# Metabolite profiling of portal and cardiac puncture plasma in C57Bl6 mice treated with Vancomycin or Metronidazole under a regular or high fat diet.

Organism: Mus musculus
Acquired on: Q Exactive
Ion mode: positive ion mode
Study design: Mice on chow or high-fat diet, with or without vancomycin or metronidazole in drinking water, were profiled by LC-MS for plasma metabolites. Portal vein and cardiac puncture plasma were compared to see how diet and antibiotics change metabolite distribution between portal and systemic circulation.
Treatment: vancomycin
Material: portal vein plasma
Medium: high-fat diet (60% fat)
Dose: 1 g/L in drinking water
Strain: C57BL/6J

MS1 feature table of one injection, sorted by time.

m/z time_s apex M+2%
270.168 109 6.0e5 -
332.240 109 5.6e5 -
423.238 109 4.9e5 -
193.121 109 4.4e5 -
347.203 109 3.7e5 -
232.026 109 3.3e5 -
181.121 109 3.1e5 -
114.091 109 2.8e5 -
111.080 109 2.6e5 -
255.121 109 2.3e5 -
461.270 110 2.3e6 -
313.198 110 1.1e6 -
267.157 110 8.8e5 -
208.168 110 7.9e5 -
209.176 110 4.8e5 -
279.193 110 3.5e5 -
211.168 110 2.4e5 -
292.282 110 2.2e5 -
78.802 110 2.2e5 -
269.134 110 2.6e6 -
378.282 110 1.9e6 -
299.137 110 3.0e5 -
258.132 110 2.8e5 -
143.069 110 2.8e5 -
159.998 110 2.4e5 -
240.122 110 2.2e5 -
373.183 110 1.1e6 -
286.163 110 8.2e5 -
445.240 110 3.9e5 -
202.143 110 3.7e5 -
394.223 110 2.9e5 -
556.526 110 2.6e5 -
111.020 110 2.4e5 -
253.142 110 2.5e6 -
350.251 110 2.1e6 -
248.184 110 4.7e5 -
331.209 110 4.1e5 -
293.134 110 4.0e5 -
173.132 110 3.4e5 -
73.264 110 3.2e5 -
408.220 111 8.3e5 -
311.123 111 7.4e5 -
480.210 111 3.1e5 -
270.138 111 2.9e5 -
237.183 111 2.7e5 -
420.220 111 2.2e5 -
264.179 111 2.6e6 -
125.059 111 2.9e5 -
235.131 111 2.8e5 -
240.085 111 2.5e5 -
83.278 111 2.1e5 -
231.158 111 1.3e6 -
95.085 111 1.2e6 -
179.106 111 7.3e5 -
359.167 111 4.7e5 -
254.145 111 4.0e5 -
133.100 111 3.9e5 -
314.202 111 3.1e5 -
223.095 111 2.4e5 -
392.370 111 2.2e5 -
283.188 111 1.6e6 -
86.096 111 9.4e5 -
214.151 111 6.5e5 -
81.069 111 6.4e5 -
361.219 111 5.4e5 -
151.111 111 5.3e5 -
346.256 111 5.2e5 -
147.064 111 5.1e5 -
131.533 111 3.9e5 -
317.193 111 3.8e5 -
144.981 111 2.6e5 -
431.225 111 2.1e5 -
153.090 112 1.8e6 -
242.137 112 1.5e6 -
211.132 112 9.8e5 -
192.137 112 7.0e5 -
378.355 112 6.3e5 -
228.122 112 4.8e5 -
285.121 112 4.6e5 -
657.249 112 4.2e5 -
494.189 112 4.0e5 -
223.975 112 2.4e5 -
197.116 112 1.6e6 -
299.183 112 9.8e5 -
341.191 112 8.9e5 -
250.163 112 7.1e5 -
394.204 112 5.9e5 -
129.054 112 5.3e5 -
380.189 112 4.2e5 -
136.083 112 3.9e5 -
345.152 112 3.5e5 -
627.239 112 3.2e5 -
282.277 112 3.2e5 -
703.291 112 2.1e5 -
265.998 112 2.0e5 -
460.213 112 2.4e6 -
279.017 112 2.4e6 -
137.059 112 2.2e6 -
304.209 112 2.2e6 -
336.235 112 1.4e6 -
239.126 112 1.1e6 -
364.339 112 1.0e6 -
183.101 112 9.6e5 -
347.313 112 7.0e5 -
282.028 112 6.2e5 -
364.266 112 5.5e5 -
163.074 112 4.5e5 -
111.043 112 4.3e5 -
270.176 112 4.2e5 -
624.441 112 4.2e5 -
214.106 112 4.1e5 -
343.126 112 3.1e5 -
325.116 113 9.6e5 -
137.095 113 8.3e5 -
127.075 113 5.5e5 -
237.991 113 4.0e5 -
354.334 113 3.4e5 -
145.049 113 3.0e5 -
159.999 113 2.8e5 -
70.010 113 2.6e5 -
361.328 113 2.3e5 -
272.148 113 1.7e5 -
135.080 113 1.4e6 -
190.106 113 8.6e5 -
81.069 113 6.0e5 -
211.095 113 5.2e5 -
459.256 113 3.1e5 -
157.121 113 3.0e5 -
356.130 113 2.5e5 -
297.108 113 2.2e5 -
327.175 113 2.7e6 -
244.153 113 2.1e6 -
248.147 113 1.9e6 -
113.059 113 1.8e6 -
310.059 113 1.2e6 -
266.005 113 9.6e5 -
226.106 113 6.3e5 -
251.162 113 4.2e5 -
109.064 113 4.0e5 -
93.069 113 2.8e5 -
501.303 113 2.7e5 -
400.155 113 2.2e5 -
432.254 113 2.0e5 -
141.054 113 2.4e6 -
256.116 113 1.0e6 -
350.324 113 8.2e5 -
220.059 113 6.6e5 -
224.090 113 6.3e5 -
165.090 113 6.0e5 -
191.163 113 5.7e5 -
100.075 113 5.3e5 -
333.297 113 5.1e5 -
261.204 113 4.8e5 -
283.092 113 3.3e5 -
71.794 113 2.1e5 -
167.069 114 1.4e6 -
158.153 114 1.2e6 -
149.059 114 9.7e5 -
121.064 114 9.2e5 -
352.318 114 7.2e5 -
181.085 114 4.9e5 -
71.085 114 4.7e5 -
95.049 114 3.7e5 -
212.091 114 3.6e5 -
440.309 114 2.9e5 -
538.215 114 2.4e5 -
273.131 114 2.3e5 -
413.214 114 2.1e5 -
285.167 114 1.8e6 -
267.118 114 1.6e6 -
319.282 114 1.1e6 -
249.204 114 7.7e5 -
219.121 114 7.4e5 -
258.205 114 6.4e5 -
358.146 114 6.1e5 -
361.173 114 5.6e5 -
448.230 114 4.3e5 -
401.251 114 4.0e5 -
441.245 114 2.8e5 -
107.049 114 1.9e5 -
206.153 114 1.8e5 -
336.308 114 1.9e6 -
431.203 114 7.4e5 -
203.090 114 7.3e5 -
127.111 114 5.5e5 -
427.229 114 3.2e5 -
85.028 114 3.0e5 -
512.200 114 2.2e5 -
371.355 114 2.1e5 -
232.153 114 1.6e6 -
209.077 114 1.4e6 -
118.064 114 1.2e6 -
105.069 114 1.2e6 -
237.147 114 1.0e6 -
346.166 114 7.2e5 -
79.054 114 6.5e5 -
393.162 114 6.3e5 -
133.064 114 6.1e5 -
313.160 114 6.1e5 -
233.109 114 4.4e5 -
101.023 114 3.2e5 -
207.100 114 2.9e5 -
307.246 114 2.4e5 -
95.085 115 2.0e6 -
258.168 115 1.3e6 -
81.069 115 1.2e6 -
414.171 115 8.1e5 -
125.059 115 7.6e5 -
257.137 115 6.5e5 -
97.064 115 4.7e5 -
359.203 115 4.4e5 -
210.111 115 3.6e5 -
387.235 115 2.4e5 -
160.001 115 2.2e5 -
177.090 115 2.5e6 -
432.182 115 7.7e5 -
166.085 115 5.4e5 -
422.381 115 5.0e5 -
229.132 115 4.6e5 -
191.106 115 4.1e5 -
331.162 115 2.4e5 -
255.111 115 2.5e6 -
277.162 115 2.5e6 -
294.189 115 1.0e6 -
731.522 115 8.7e5 -
139.075 115 8.1e5 -
408.365 115 7.8e5 -
247.189 115 6.7e5 -
386.140 115 6.6e5 -
233.173 115 6.4e5 -
79.054 115 4.5e5 -
336.323 115 4.5e5 -
708.445 115 4.0e5 -
200.091 115 2.7e5 -
235.168 115 2.3e5 -
143.106 115 2.2e5 -
183.137 115 2.0e5 -
615.428 115 2.5e6 -
389.151 115 1.9e6 20
253.118 115 1.7e6 -
234.132 115 1.6e6 -
289.162 115 1.1e6 -
380.334 115 1.0e6 -
209.116 115 9.6e5 -
280.173 115 7.0e5 -
424.360 115 6.4e5 -
256.225 115 6.3e5 -
394.350 115 6.2e5 -
149.095 115 5.8e5 -
303.178 115 4.5e5 -
215.163 115 3.8e5 -
205.106 115 3.7e5 -
345.142 115 3.4e5 -
121.100 115 2.6e5 -
371.121 115 2.5e5 -
344.130 115 2.4e5 -
249.132 115 2.2e5 -
405.126 115 2.2e5 -
640.005 115 2.2e5 -
201.147 115 2.1e5 -
313.116 115 2.1e5 -
179.142 115 2.0e5 -
377.324 115 1.9e5 -
244.189 116 1.8e6 -
76.272 116 1.7e6 -
738.527 116 1.3e6 -
226.179 116 1.3e6 -
700.566 116 1.2e6 -
220.117 116 9.8e5 -
784.659 116 9.5e5 -
76.271 116 9.5e5 -
402.085 116 8.8e5 -
211.168 116 8.5e5 -
173.116 116 8.4e5 -
683.128 116 7.2e5 -
438.376 116 6.9e5 -
783.585 116 6.4e5 -
167.106 116 6.1e5 -
198.075 116 6.0e5 -
263.147 116 5.7e5 -
452.392 116 5.6e5 -
76.384 116 5.6e5 -
375.152 116 5.3e5 -
302.230 116 4.7e5 -
417.182 116 4.4e5 -
152.070 116 4.4e5 -
468.386 116 4.4e5 -
782.643 116 4.4e5 -
359.121 116 4.3e5 -
496.269 116 4.0e5 -
756.627 116 3.9e5 -
718.576 116 3.8e5 -
344.094 116 3.7e5 -
377.168 116 3.7e5 -
353.229 116 3.7e5 -
200.163 116 3.6e5 -
526.428 116 3.4e5 -
154.085 116 3.4e5 -
559.170 116 3.3e5 -
716.560 116 3.3e5 -
235.152 116 3.3e5 -
190.143 116 3.2e5 -
496.418 116 3.2e5 -
172.132 116 3.1e5 -
363.308 116 3.0e5 -
167.046 116 2.9e5 -
223.987 116 2.9e5 -
197.153 116 2.6e5 -
347.121 116 2.6e5 -
101.059 116 2.5e5 -
76.382 116 2.4e5 -
306.189 116 2.3e5 -
202.114 116 2.3e5 -
363.152 116 2.2e5 -
178.085 116 1.8e5 -
181.025 116 2.4e6 -
333.142 116 2.1e6 -
198.052 116 1.9e6 -
361.137 116 1.6e6 -
668.453 116 1.2e6 -
347.219 116 1.2e6 -
462.264 116 1.1e6 -
531.307 116 7.6e5 -
499.054 116 7.0e5 -
501.051 116 5.2e5 -
193.158 116 5.0e5 -
426.318 116 4.9e5 -
242.210 116 4.9e5 -
482.402 116 4.5e5 -
734.571 116 4.0e5 -
326.303 116 3.7e5 -
287.194 116 3.6e5 -
347.157 116 3.3e5 -
172.169 116 3.3e5 -
766.557 116 3.1e5 -
274.199 116 3.1e5 -
212.163 116 2.6e5 -
685.125 116 2.6e5 -
258.058 116 2.5e5 -
115.075 116 2.5e5 -
222.051 116 2.4e5 -
183.077 116 2.4e5 -
358.109 116 2.4e5 -
244.225 116 2.4e5 -
370.059 116 2.2e5 -
223.168 116 1.9e5 -
770.643 116 1.9e5 -
132.101 116 1.9e5 -
278.158 116 1.9e5 -
163.132 116 9.9e5 -
288.215 116 4.5e5 -
391.281 116 4.4e5 -
175.147 116 3.5e5 -
216.158 116 3.1e5 -
515.312 116 2.8e5 -
346.145 116 2.5e5 -
242.173 116 2.4e5 -
682.555 116 2.1e5 -
540.231 116 1.9e5 -
171.614 116 1.7e5 -
158.026 117 1.5e6 -
246.058 117 1.0e6 -
300.287 117 4.9e5 -
328.318 117 4.9e5 -
232.042 117 4.2e5 -
373.271 117 1.9e5 -
200.200 117 1.9e5 -
279.157 117 1.7e5 -
324.287 117 1.7e5 -
319.126 117 1.6e5 -
84.080 117 8.5e5 -
71.085 117 7.3e5 -
224.184 117 3.2e5 -
348.222 117 2.7e5 -
682.281 117 2.6e5 -
161.132 117 2.0e5 -
514.281 117 1.8e5 -
186.148 117 1.8e5 -
647.153 117 5.4e5 -
304.297 117 5.3e5 -
728.163 117 4.0e5 29
332.329 117 3.7e5 -
269.184 117 3.6e5 -
550.625 117 2.2e5 -
692.619 117 1.7e5 -
130.158 117 1.6e5 -
83.060 117 1.0e6 -
682.121 117 7.3e5 -
262.178 117 3.2e5 -
131.106 117 3.1e5 -
261.131 117 2.9e5 -
131.533 117 2.9e5 -
73.064 117 2.3e5 -
111.020 117 2.1e5 -
641.255 118 1.6e5 -
646.144 118 1.6e5 -
283.173 118 4.4e5 -
286.210 118 4.0e5 -
129.054 118 1.7e5 -
207.158 118 2.0e6 -
